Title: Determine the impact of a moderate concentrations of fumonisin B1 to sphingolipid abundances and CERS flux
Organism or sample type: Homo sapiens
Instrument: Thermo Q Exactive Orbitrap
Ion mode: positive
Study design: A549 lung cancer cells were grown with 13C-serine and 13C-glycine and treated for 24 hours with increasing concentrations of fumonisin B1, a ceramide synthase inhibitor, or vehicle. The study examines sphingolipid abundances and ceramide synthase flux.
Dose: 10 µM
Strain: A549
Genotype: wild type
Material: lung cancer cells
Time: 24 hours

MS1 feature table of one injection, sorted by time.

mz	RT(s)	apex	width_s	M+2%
684.650	815	1.8e5	6	-
860.695	815	1.5e5	4	-
824.651	816	5.5e5	7	-
827.671	816	2.4e5	9	-
878.661	816	2.0e5	7	-
1404.264	816	1.9e5	5	-
990.937	816	1.7e5	17	-
664.697	816	5.1e5	6	-
863.734	816	3.6e5	15	-
874.668	816	2.5e5	6	-
925.670	816	1.8e5	13	-
895.698	817	1.0e6	9	-
1206.314	817	4.4e5	9	-
896.645	817	3.3e5	12	-
846.714	817	2.7e5	6	-
1503.278	817	2.0e5	3	-
1275.012	817	1.9e5	3	-
517.447	817	1.6e5	5	-
853.656	817	8.0e5	6	-
726.698	817	7.9e5	18	-
847.717	817	5.1e5	7	-
1632.402	817	5.0e5	5	104
780.616	817	2.7e5	6	-
1246.033	817	2.4e5	6	-
1656.393	817	1.6e5	4	-
839.187	818	3.5e5	6	-
845.711	818	3.0e5	7	-
714.603	818	2.8e5	7	-
778.608	818	2.5e5	5	-
1630.392	818	2.2e5	4	-
1654.382	818	2.2e5	4	-
1235.543	818	2.1e5	4	-
792.781	818	1.7e5	10	-
646.474	818	1.6e5	4	-
636.621	818	2.3e5	4	-
1503.409	818	2.3e5	18	-
855.663	819	1.0e6	7	-
897.649	819	5.7e5	10	41
896.701	819	3.2e5	9	-
334.186	819	2.6e5	284	-
806.669	819	1.0e6	8	-
500.472	819	9.4e5	10	-
1500.412	819	7.4e5	12	-
808.623	819	6.4e5	5	-
895.641	819	5.4e5	12	-
824.697	819	4.6e5	6	86
916.678	819	3.6e5	12	-
882.696	819	2.9e5	16	-
1554.449	819	2.7e5	6	-
1558.406	819	1.9e5	3	-
1609.508	819	1.8e5	10	87
1615.466	819	1.7e5	6	-
1249.044	819	1.6e5	3	-
920.865	819	1.5e5	28	-
604.603	820	6.0e5	6	-
1498.412	820	3.7e5	10	-
622.614	820	3.2e5	6	-
922.661	820	2.3e5	14	-
793.710	820	1.6e5	8	-
762.602	820	1.6e5	4	-
606.610	821	7.9e5	6	-
628.552	821	4.7e5	7	-
924.667	821	3.0e5	12	-
644.596	821	2.0e5	4	-
690.501	821	1.5e5	15	-
660.490	821	1.5e5	6	-
784.733	821	9.8e5	10	-
624.620	821	5.5e5	5	-
555.535	821	5.3e5	6	-
877.796	821	2.3e5	43	-
1492.349	821	1.9e5	5	-
1504.407	821	1.6e5	10	-
863.698	822	1.2e6	9	103
537.525	822	6.5e5	6	-
1499.413	822	5.0e5	16	-
1043.614	822	1.6e5	11	-
1502.414	822	3.9e5	12	-
1494.357	822	2.9e5	5	-
578.522	822	2.2e5	8	-
1012.928	822	1.5e5	5	-
818.666	823	1.4e6	8	-
1445.362	823	1.1e6	5	37
1310.340	823	7.2e5	4	50
792.702	823	4.9e5	11	-
1423.379	823	4.8e5	5	51
876.685	823	4.4e5	9	-
501.476	823	3.2e5	11	-
321.174	823	3.0e5	98	-
1512.426	823	2.1e5	6	68
652.588	823	1.8e5	8	-
1553.446	823	1.7e5	7	-
608.656	823	1.5e5	4	-
654.667	823	1.8e6	6	-
1332.322	823	1.5e6	4	46
851.672	823	2.3e5	8	-
607.652	823	2.2e5	6	-
1479.444	823	1.7e5	6	-
881.680	823	1.7e5	5	-
1002.850	823	1.6e5	15	-
778.333	823	1.6e5	20	-
